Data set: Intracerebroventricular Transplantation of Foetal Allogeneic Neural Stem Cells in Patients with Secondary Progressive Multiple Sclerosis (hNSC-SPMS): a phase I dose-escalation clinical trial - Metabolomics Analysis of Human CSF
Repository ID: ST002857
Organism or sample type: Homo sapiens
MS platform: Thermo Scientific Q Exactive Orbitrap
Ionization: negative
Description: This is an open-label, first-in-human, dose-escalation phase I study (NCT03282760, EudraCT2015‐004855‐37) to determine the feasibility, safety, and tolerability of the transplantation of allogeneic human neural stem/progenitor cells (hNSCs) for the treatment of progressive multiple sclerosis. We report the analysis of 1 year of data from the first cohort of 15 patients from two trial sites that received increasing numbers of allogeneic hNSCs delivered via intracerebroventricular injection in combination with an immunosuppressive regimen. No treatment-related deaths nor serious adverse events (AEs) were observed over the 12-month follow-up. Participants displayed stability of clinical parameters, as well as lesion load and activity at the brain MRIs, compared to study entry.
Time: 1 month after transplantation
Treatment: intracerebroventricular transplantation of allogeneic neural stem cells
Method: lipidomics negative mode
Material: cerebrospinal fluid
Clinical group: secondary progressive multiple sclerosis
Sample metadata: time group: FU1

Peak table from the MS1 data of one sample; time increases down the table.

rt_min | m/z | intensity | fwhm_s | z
1.37 | 249.1350 | 1.8e4 | 8 | -
1.37 | 187.0867 | 1.7e4 | 17 | -
1.37 | 147.0661 | 1.6e4 | 4 | -
1.37 | 191.1181 | 1.2e4 | 3 | -
1.37 | 156.0555 | 1.1e4 | 7 | -
1.37 | 377.0581 | 5.6e4 | 3 | -
1.37 | 223.1332 | 3.5e4 | 4 | -
1.37 | 228.2049 | 2.8e4 | 61 | -
1.37 | 255.0549 | 2.5e4 | 7 | -
1.37 | 265.1556 | 1.8e4 | 5 | -
1.37 | 282.9945 | 1.8e4 | 4 | -
1.37 | 168.0019 | 1.7e4 | 28 | -
1.37 | 175.1333 | 1.1e4 | 14 | -
1.37 | 151.0390 | 7.9e3 | 3 | -
1.38 | 160.8918 | 6.7e4 | 19 | -
1.38 | 150.0080 | 5.5e4 | 15 | -
1.38 | 363.0429 | 2.6e4 | 4 | -
1.38 | 524.1356 | 1.7e4 | 13 | -
1.38 | 246.1253 | 1.6e4 | 2 | -
1.38 | 478.2531 | 1.5e4 | 2 | -
1.38 | 154.9461 | 9.7e3 | 6 | -
1.39 | 162.8925 | 1.0e5 | 18 | -
1.39 | 226.9868 | 7.5e4 | 7 | -
1.39 | 170.0813 | 2.5e4 | 10 | -
1.39 | 270.2153 | 2.0e4 | 3 | -
1.39 | 201.9405 | 9.9e3 | 3 | -
1.39 | 146.0812 | 9.8e3 | 4 | -
1.39 | 141.0911 | 9.7e3 | 4 | -
1.39 | 231.1240 | 1.8e4 | 2 | -
1.39 | 167.0896 | 1.8e4 | 6 | -
1.39 | 179.0705 | 1.7e4 | 39 | -
1.39 | 671.0997 | 1.1e4 | 4 | -
1.39 | 166.0498 | 7.6e3 | 2 | -
1.40 | 159.8928 | 5.6e4 | 3 | -
1.40 | 234.9760 | 2.5e4 | 13 | -
1.40 | 149.0598 | 1.4e4 | 4 | -
1.40 | 287.1518 | 1.3e4 | 2 | -
1.40 | 179.0560 | 1.0e4 | 5 | -
1.40 | 150.0006 | 7.6e3 | 3 | -
1.41 | 226.1442 | 2.2e4 | 33 | -
1.41 | 191.1282 | 1.3e4 | 2 | -
1.41 | 180.0656 | 1.1e4 | 2 | -
1.41 | 173.0922 | 1.1e4 | 2 | -
1.41 | 171.0767 | 8.5e3 | 2 | -
1.41 | 257.1752 | 1.6e4 | 5 | -
1.41 | 200.9031 | 1.5e4 | 4 | -
1.41 | 182.8608 | 1.1e4 | 4 | -
1.42 | 286.1665 | 2.4e4 | 17 | -
1.43 | 202.0289 | 4.2e4 | 22 | -
1.43 | 250.1559 | 2.9e4 | 9 | -
1.43 | 159.1015 | 1.7e4 | 9 | -
1.43 | 279.1719 | 1.3e4 | 3 | -
1.43 | 255.1347 | 3.8e4 | 20 | -
1.43 | 198.1238 | 2.0e4 | 18 | -
1.43 | 195.9049 | 1.8e4 | 11 | -
1.43 | 351.0345 | 1.7e4 | 5 | -
1.44 | 287.0621 | 4.3e4 | 6 | -
1.44 | 381.0711 | 3.8e4 | 3 | -
1.44 | 301.0846 | 3.8e4 | 6 | -
1.44 | 381.9505 | 3.0e4 | 7 | -
1.44 | 447.0825 | 2.6e4 | 4 | -
1.44 | 191.1074 | 1.8e4 | 7 | -
1.44 | 159.0555 | 1.7e4 | 7 | -
1.45 | 286.0647 | 6.6e4 | 5 | -
1.45 | 398.9442 | 5.2e4 | 6 | -
1.45 | 150.0116 | 3.2e4 | 4 | -
1.45 | 382.9493 | 3.1e4 | 6 | -
1.45 | 430.6938 | 2.8e4 | 8 | -
1.45 | 194.1176 | 1.8e4 | 7 | -
1.45 | 126.0548 | 1.7e4 | 4 | -
1.46 | 335.5761 | 1.0e5 | 6 | -
1.46 | 206.9962 | 8.1e4 | 3 | -
1.46 | 221.0486 | 7.4e4 | 6 | -
1.46 | 150.0079 | 7.4e4 | 5 | -
1.46 | 397.9450 | 6.4e4 | 4 | -
1.46 | 384.9499 | 5.4e4 | 4 | -
1.46 | 158.8921 | 4.8e4 | 13 | -
1.46 | 394.9459 | 4.2e4 | 6 | -
1.46 | 447.0644 | 3.7e4 | 3 | -
1.46 | 383.9497 | 3.0e4 | 4 | -
1.46 | 399.9446 | 3.0e4 | 9 | -
1.46 | 180.8586 | 2.8e4 | 29 | -
1.46 | 173.0709 | 2.7e4 | 7 | -
1.46 | 378.9517 | 2.7e4 | 6 | -
1.46 | 152.9672 | 2.5e4 | 6 | -
1.46 | 499.0902 | 2.3e4 | 11 | -
1.46 | 200.1731 | 2.2e4 | 7 | -
1.46 | 179.1178 | 1.7e4 | 5 | -
1.47 | 321.0622 | 8.7e4 | 4 | -
1.47 | 146.9649 | 8.5e4 | 12 | -
1.47 | 181.0976 | 8.5e4 | 125 | -
1.47 | 400.9449 | 8.0e4 | 4 | -
1.47 | 150.0662 | 7.5e4 | 5 | -
1.47 | 243.0355 | 6.3e4 | 6 | -
1.47 | 395.2437 | 4.0e4 | 2 | -
1.47 | 224.6706 | 3.4e4 | 10 | -
1.47 | 218.0061 | 3.1e4 | 11 | -
1.47 | 422.8578 | 2.8e4 | 5 | -
1.47 | 307.0349 | 2.7e4 | 4 | -
1.47 | 178.8582 | 2.2e4 | 5 | -
1.47 | 193.1086 | 1.7e4 | 21 | -
1.47 | 242.0385 | 7.5e4 | 6 | -
1.47 | 159.8928 | 6.8e4 | 17 | -
1.47 | 261.0418 | 6.5e4 | 5 | -
1.47 | 151.0052 | 6.2e4 | 11 | -
1.47 | 151.0865 | 5.3e4 | 7 | -
1.47 | 141.0658 | 3.6e4 | 21 | -
1.47 | 235.9737 | 3.3e4 | 5 | -
1.47 | 203.0291 | 3.1e4 | 9 | -
1.47 | 257.2401 | 2.7e4 | 7 | -
1.47 | 139.0501 | 1.4e4 | 4 | -
1.48 | 204.9399 | 2.3e4 | 17 | -
1.48 | 138.0549 | 3.9e4 | 94 | -
1.48 | 283.0492 | 3.4e4 | 7 | -
1.48 | 189.0066 | 3.2e4 | 90 | -
1.48 | 168.0658 | 2.8e4 | 49 | -
1.48 | 205.1085 | 2.4e4 | 5 | -
1.49 | 238.6708 | 9.7e4 | 6 | -
1.49 | 195.1134 | 5.7e4 | 129 | -
1.49 | 223.6762 | 4.4e4 | 11 | -
1.49 | 250.1560 | 2.7e4 | 35 | -
1.49 | 202.9029 | 2.5e4 | 7 | -
1.49 | 402.9463 | 2.4e4 | 4 | -
1.49 | 134.0344 | 1.7e4 | 2 | -
1.49 | 142.0498 | 1.5e4 | 11 | -
1.50 | 178.0978 | 9.6e4 | 50 | -
1.50 | 183.1132 | 7.7e4 | 123 | -
1.50 | 224.1403 | 4.1e4 | 12 | -
1.50 | 201.0616 | 3.6e4 | 5 | -
1.50 | 284.1620 | 3.5e4 | 4 | -
1.50 | 154.0499 | 2.9e4 | 10 | -
1.50 | 343.0369 | 2.6e4 | 13 | -
1.50 | 201.9036 | 2.0e4 | 6 | -
1.50 | 149.0710 | 6.9e4 | 73 | -
1.50 | 140.0818 | 1.4e4 | 15 | -
1.51 | 188.0097 | 2.3e4 | 28 | -
1.51 | 227.1398 | 2.2e4 | 6 | -
1.51 | 192.1022 | 1.9e4 | 30 | -
1.51 | 126.0548 | 1.3e4 | 16 | -
1.52 | 227.0039 | 3.2e4 | 18 | -
1.52 | 180.1133 | 1.8e4 | 7 | -
1.52 | 192.9806 | 2.8e4 | 8 | -
1.52 | 217.0390 | 2.1e4 | 24 | -
1.52 | 746.1385 | 1.9e4 | 5 | -
1.52 | 284.1702 | 1.8e4 | 3 | -
1.52 | 171.0767 | 1.8e4 | 5 | -
1.53 | 238.6763 | 4.5e4 | 3 | -
1.53 | 235.9737 | 2.6e4 | 21 | -
1.53 | 265.1558 | 1.8e4 | 40 | -
1.53 | 179.0929 | 1.8e4 | 16 | -
1.53 | 182.1178 | 1.7e4 | 13 | -
1.53 | 215.0929 | 1.7e4 | 9 | -
1.53 | 143.9903 | 1.7e4 | 29 | -
1.53 | 163.0603 | 1.3e4 | 9 | -
1.53 | 195.9051 | 1.2e4 | 11 | -
1.53 | 174.8599 | 1.1e4 | 8 | -
1.54 | 198.1130 | 2.9e4 | 76 | -
1.54 | 194.0816 | 1.5e4 | 33 | -
1.55 | 429.3008 | 2.9e4 | 3 | -
1.55 | 262.1560 | 2.8e4 | 43 | -
1.55 | 131.0602 | 1.5e4 | 30 | -
1.55 | 183.1381 | 1.3e4 | 3 | -
1.55 | 200.0822 | 1.2e4 | 7 | -
1.55 | 179.1180 | 1.2e4 | 3 | -
1.55 | 139.0753 | 1.0e4 | 2 | -
1.55 | 146.0812 | 9.9e3 | 7 | -
1.55 | 186.1574 | 8.8e3 | 2 | -
1.55 | 223.3806 | 4.6e4 | 5 | -
1.55 | 421.1869 | 1.7e4 | 28 | -
1.55 | 478.2530 | 1.5e4 | 11 | -
1.55 | 294.1460 | 1.1e4 | 7 | -
1.55 | 317.0548 | 1.0e4 | 2 | -
1.55 | 137.0344 | 9.6e3 | 4 | -
1.55 | 180.0656 | 9.5e3 | 3 | -
1.56 | 202.0289 | 3.8e4 | 4 | -
1.56 | 249.1355 | 1.3e4 | 19 | -
1.56 | 198.9050 | 1.2e4 | 6 | -
1.56 | 196.0610 | 8.7e3 | 4 | -
1.57 | 174.0664 | 1.8e4 | 29 | -
1.57 | 219.1248 | 1.1e4 | 5 | -
1.57 | 256.1301 | 9.4e3 | 5 | -
1.57 | 177.0662 | 1.8e4 | 7 | -
1.57 | 524.1345 | 1.3e4 | 3 | -
1.57 | 426.0223 | 1.1e4 | 11 | -
1.57 | 304.1673 | 7.1e3 | 3 | -
1.58 | 203.0290 | 2.8e4 | 21 | -
1.58 | 361.0449 | 1.4e4 | 5 | -
1.58 | 235.1092 | 1.3e4 | 3 | -
1.58 | 243.1249 | 1.2e4 | 18 | -
1.58 | 142.0862 | 1.1e4 | 10 | -
1.58 | 167.1180 | 9.1e3 | 12 | -
1.58 | 341.2082 | 7.5e3 | 2 | -
1.59 | 168.0018 | 1.9e4 | 31 | -
1.59 | 144.1019 | 1.5e4 | 27 | -
1.59 | 301.1445 | 1.4e4 | 8 | -
1.59 | 236.1042 | 1.4e4 | 23 | -
1.59 | 288.1820 | 1.3e4 | 3 | -
1.59 | 253.8663 | 1.1e4 | 11 | -
1.59 | 160.9346 | 9.5e3 | 7 | -
1.59 | 127.0501 | 9.1e3 | 12 | -
1.59 | 226.0066 | 5.5e4 | 11 | -
1.59 | 217.1090 | 1.7e4 | 28 | -
1.59 | 169.0609 | 1.1e4 | 12 | -
1.59 | 376.0245 | 9.8e3 | 7 | -
1.59 | 240.1607 | 9.1e3 | 6 | -
1.59 | 191.0190 | 7.5e3 | 3 | -
1.60 | 228.9659 | 1.2e4 | 6 | -
1.60 | 215.1286 | 9.4e3 | 5 | -
1.61 | 425.0535 | 1.7e4 | 5 | -
1.61 | 177.8593 | 1.4e4 | 14 | -
1.61 | 329.0216 | 1.3e4 | 7 | -
1.61 | 327.1929 | 1.0e4 | 11 | -
1.61 | 211.1703 | 1.0e4 | 2 | -
1.61 | 167.0705 | 9.9e3 | 6 | -
1.61 | 270.1544 | 9.0e3 | 4 | -
1.61 | 212.1404 | 8.9e3 | 3 | -
1.61 | 261.1453 | 7.9e3 | 3 | -
1.61 | 233.1547 | 1.1e4 | 3 | -
1.61 | 170.0927 | 8.8e3 | 2 | -
1.61 | 189.1240 | 8.6e3 | 3 | -
1.62 | 476.2271 | 1.2e4 | 5 | -
1.62 | 432.0335 | 9.2e3 | 2 | -
1.62 | 217.0984 | 8.3e3 | 4 | -
1.63 | 259.1202 | 1.3e4 | 13 | -
1.64 | 307.1918 | 2.8e4 | 4 | -
1.64 | 281.1511 | 1.4e4 | 25 | -
1.64 | 519.1034 | 1.0e4 | 3 | -
1.64 | 158.1258 | 9.4e3 | 7 | -
1.64 | 128.0340 | 9.3e3 | 8 | -
1.64 | 159.0555 | 8.9e3 | 3 | -
1.64 | 182.8609 | 7.7e3 | 2 | -
1.64 | 197.1176 | 1.1e4 | 4 | -
1.64 | 168.1134 | 1.1e4 | 4 | -
1.65 | 179.1182 | 8.1e3 | 3 | -
1.65 | 226.1197 | 1.3e4 | 10 | -
1.65 | 238.6766 | 1.1e4 | 2 | -
1.65 | 345.0685 | 1.1e4 | 4 | -
1.65 | 277.1669 | 8.1e3 | 4 | -
1.65 | 397.9449 | 8.0e3 | 4 | -
1.65 | 449.1739 | 7.9e3 | 4 | -
1.66 | 243.9532 | 1.1e4 | 6 | -
1.66 | 226.9869 | 1.0e4 | 4 | -
1.66 | 145.0760 | 1.0e4 | 5 | -
1.66 | 225.1494 | 9.5e3 | 4 | -
1.67 | 185.0813 | 1.4e4 | 7 | -
1.67 | 187.1332 | 1.2e4 | 5 | -
1.67 | 236.9709 | 1.0e4 | 7 | -
1.68 | 317.0545 | 6.1e4 | 6 | -
1.68 | 474.9633 | 1.7e4 | 4 | -
1.68 | 472.9632 | 1.6e4 | 4 | -
1.68 | 473.9638 | 1.2e4 | 2 | -
1.68 | 458.9692 | 1.1e4 | 3 | -
1.68 | 158.8592 | 1.1e4 | 2 | -
1.68 | 287.1517 | 1.0e4 | 11 | -
1.68 | 184.1084 | 1.0e4 | 9 | -
1.68 | 187.0970 | 1.0e4 | 8 | -
1.68 | 152.9671 | 1.0e4 | 6 | -
1.68 | 129.0909 | 9.6e3 | 6 | -
1.68 | 247.1201 | 9.3e3 | 5 | -
1.68 | 175.1332 | 8.2e3 | 3 | -
1.68 | 317.0715 | 6.7e4 | 4 | -
1.68 | 135.0471 | 6.6e4 | 4 | 1
1.68 | 159.9465 | 5.9e4 | 4 | -
1.68 | 395.0690 | 5.2e4 | 3 | 1
1.68 | 301.0409 | 4.6e4 | 4 | -
1.68 | 179.9061 | 3.9e4 | 4 | -
1.68 | 173.0243 | 2.4e4 | 5 | -
1.68 | 367.2131 | 2.3e4 | 3 | -
1.68 | 281.0159 | 1.6e4 | 7 | -
1.68 | 198.1242 | 1.6e4 | 26 | -
1.68 | 471.9642 | 1.6e4 | 3 | -
1.68 | 245.1507 | 1.3e4 | 25 | -
1.68 | 238.8918 | 1.3e4 | 12 | -
1.68 | 381.0537 | 1.2e4 | 2 | -
1.68 | 583.2564 | 1.1e4 | 5 | -
1.68 | 273.1359 | 1.0e4 | 10 | -
1.68 | 276.1715 | 9.5e3 | 8 | -
1.68 | 143.0814 | 9.0e3 | 13 | -
1.69 | 332.0521 | 5.7e4 | 5 | -
1.69 | 333.0492 | 3.6e4 | 5 | -
1.69 | 212.1036 | 2.3e4 | 43 | -
1.69 | 349.0555 | 1.8e4 | 4 | -
1.69 | 226.1081 | 1.2e4 | 11 | -
1.69 | 249.1242 | 1.1e4 | 7 | -
1.69 | 169.0161 | 9.7e3 | 7 | -
1.70 | 240.1355 | 1.0e4 | 3 | -
1.70 | 277.1563 | 1.2e4 | 3 | -
1.70 | 231.1431 | 8.6e3 | 6 | -
1.70 | 160.0970 | 8.1e3 | 5 | -
1.71 | 202.9870 | 3.3e4 | 67 | -
1.71 | 274.1565 | 1.2e4 | 17 | -
1.71 | 159.0554 | 8.9e3 | 2 | -
1.72 | 526.2528 | 1.8e4 | 14 | -
1.72 | 279.1638 | 1.6e4 | 7 | -
1.72 | 163.0604 | 1.2e4 | 9 | -
1.72 | 201.9040 | 9.8e3 | 2 | -
1.72 | 353.2004 | 1.6e4 | 4 | -
1.72 | 341.2081 | 1.1e4 | 8 | -
1.72 | 145.0859 | 8.7e3 | 10 | -
1.73 | 313.1649 | 1.4e4 | 7 | -
1.73 | 247.1702 | 1.0e4 | 4 | -
1.73 | 238.1446 | 9.9e3 | 11 | -
1.74 | 525.2495 | 5.8e4 | 13 | -
1.74 | 222.6834 | 1.9e4 | 3 | -
1.74 | 231.1346 | 1.5e4 | 13 | -
1.74 | 189.0775 | 1.1e4 | 5 | -
1.75 | 223.3764 | 4.7e4 | 2 | -
1.75 | 222.6776 | 3.9e4 | 3 | -
1.75 | 313.6580 | 1.8e4 | 4 | -
1.75 | 297.5826 | 1.7e4 | 6 | -
1.75 | 466.1118 | 1.6e4 | 20 | -
1.75 | 524.1122 | 1.6e4 | 5 | -
1.75 | 449.1738 | 1.4e4 | 5 | -
1.75 | 211.1701 | 1.3e4 | 16 | -
1.75 | 206.1294 | 1.2e4 | 13 | -
1.75 | 168.0769 | 9.7e3 | 5 | -
1.76 | 497.0930 | 5.5e4 | 17 | 1
1.76 | 202.0289 | 3.3e4 | 6 | -
1.76 | 395.2441 | 3.3e4 | 5 | -
1.76 | 250.1448 | 2.6e4 | 4 | -
1.76 | 596.1227 | 2.2e4 | 13 | -
1.76 | 669.1203 | 1.7e4 | 9 | -
1.76 | 302.0229 | 1.1e4 | 6 | -
1.76 | 158.1258 | 1.0e4 | 5 | -
1.76 | 238.6767 | 1.0e4 | 2 | -
1.76 | 191.1072 | 3.8e4 | 6 | -
1.76 | 143.0703 | 3.5e4 | 119 | -
1.76 | 315.0217 | 1.6e4 | 12 | -
1.76 | 183.1383 | 1.4e4 | 22 | -
1.76 | 231.1247 | 1.2e4 | 6 | -
1.76 | 142.0498 | 9.8e3 | 12 | -
1.76 | 144.0556 | 9.0e3 | 5 | -
1.77 | 199.1334 | 5.5e4 | 31 | -
1.77 | 655.1596 | 2.6e4 | 7 | -
1.77 | 202.0980 | 2.6e4 | 44 | -
1.77 | 583.2568 | 2.3e4 | 4 | -
1.77 | 281.1068 | 1.4e4 | 6 | -
1.77 | 500.0905 | 1.4e4 | 5 | -
1.77 | 387.0976 | 1.3e4 | 11 | -
1.77 | 225.1494 | 1.2e4 | 10 | -
1.77 | 743.1935 | 1.2e4 | 3 | -
1.77 | 243.1966 | 1.1e4 | 13 | -
1.77 | 128.0341 | 1.0e4 | 8 | -
1.77 | 252.1605 | 9.2e3 | 5 | -
1.78 | 595.1217 | 5.6e4 | 13 | -
1.78 | 228.9659 | 1.7e4 | 7 | -
1.78 | 234.1581 | 1.5e4 | 7 | -
1.78 | 303.0031 | 1.4e4 | 6 | -
1.78 | 281.1873 | 1.3e4 | 12 | -
1.78 | 197.1541 | 1.2e4 | 27 | -
1.78 | 400.9449 | 1.2e4 | 4 | -
1.78 | 174.8602 | 1.0e4 | 8 | -
1.78 | 277.1562 | 9.1e3 | 4 | -
1.79 | 209.0303 | 9.1e4 | 6 | -
1.79 | 286.0643 | 7.1e4 | 4 | -
1.79 | 287.0622 | 5.5e4 | 5 | -
1.79 | 381.0716 | 5.0e4 | 6 | 1
1.79 | 169.0162 | 1.8e4 | 4 | -
1.79 | 150.0009 | 1.6e4 | 13 | -
1.79 | 152.9671 | 1.6e4 | 12 | -
1.79 | 177.0783 | 1.6e4 | 6 | -
1.79 | 254.9976 | 1.4e4 | 23 | -
1.79 | 213.1131 | 1.2e4 | 6 | -
1.79 | 729.1783 | 1.1e4 | 10 | -
1.79 | 221.0489 | 9.6e3 | 5 | -
1.79 | 273.1359 | 9.3e3 | 4 | -
1.79 | 238.6714 | 2.1e4 | 7 | -
1.79 | 195.0144 | 1.6e4 | 3 | -
1.79 | 203.0931 | 1.5e4 | 29 | -
1.79 | 367.0557 | 1.2e4 | 3 | -
1.79 | 431.1234 | 1.1e4 | 3 | -
1.79 | 155.0704 | 1.1e4 | 14 | -
1.79 | 282.1464 | 9.4e3 | 4 | -
1.80 | 168.0189 | 2.3e4 | 5 | -
1.80 | 263.1402 | 1.4e4 | 18 | -
1.80 | 448.0824 | 9.2e3 | 5 | -
1.81 | 250.1196 | 1.5e4 | 25 | -
1.81 | 173.0813 | 1.4e4 | 26 | -
1.81 | 283.1919 | 1.4e4 | 13 | -
1.81 | 267.1969 | 1.1e4 | 5 | -
1.82 | 241.1809 | 4.9e4 | 39 | -
1.82 | 169.0861 | 1.7e4 | 23 | -
1.82 | 505.0513 | 1.5e4 | 7 | -
1.82 | 189.0775 | 9.2e3 | 2 | -
1.82 | 377.0040 | 1.0e5 | 3 | 1
1.82 | 171.1018 | 6.6e4 | 54 | -
1.82 | 270.2523 | 1.8e4 | 20 | -
1.82 | 208.0974 | 1.4e4 | 15 | -
1.82 | 201.1128 | 1.3e4 | 12 | -
1.82 | 673.0985 | 1.3e4 | 10 | -
1.82 | 451.0407 | 1.2e4 | 5 | -
1.83 | 185.1176 | 5.2e4 | 46 | -
1.83 | 304.9647 | 1.9e4 | 5 | -
1.83 | 294.1827 | 1.4e4 | 13 | -
1.83 | 236.8703 | 1.4e4 | 11 | -
1.83 | 169.0610 | 1.2e4 | 13 | -
1.83 | 243.1351 | 1.0e4 | 7 | -
1.83 | 159.0555 | 1.0e4 | 9 | -
1.83 | 145.0859 | 9.9e3 | 4 | -
1.83 | 237.1360 | 9.0e3 | 5 | -
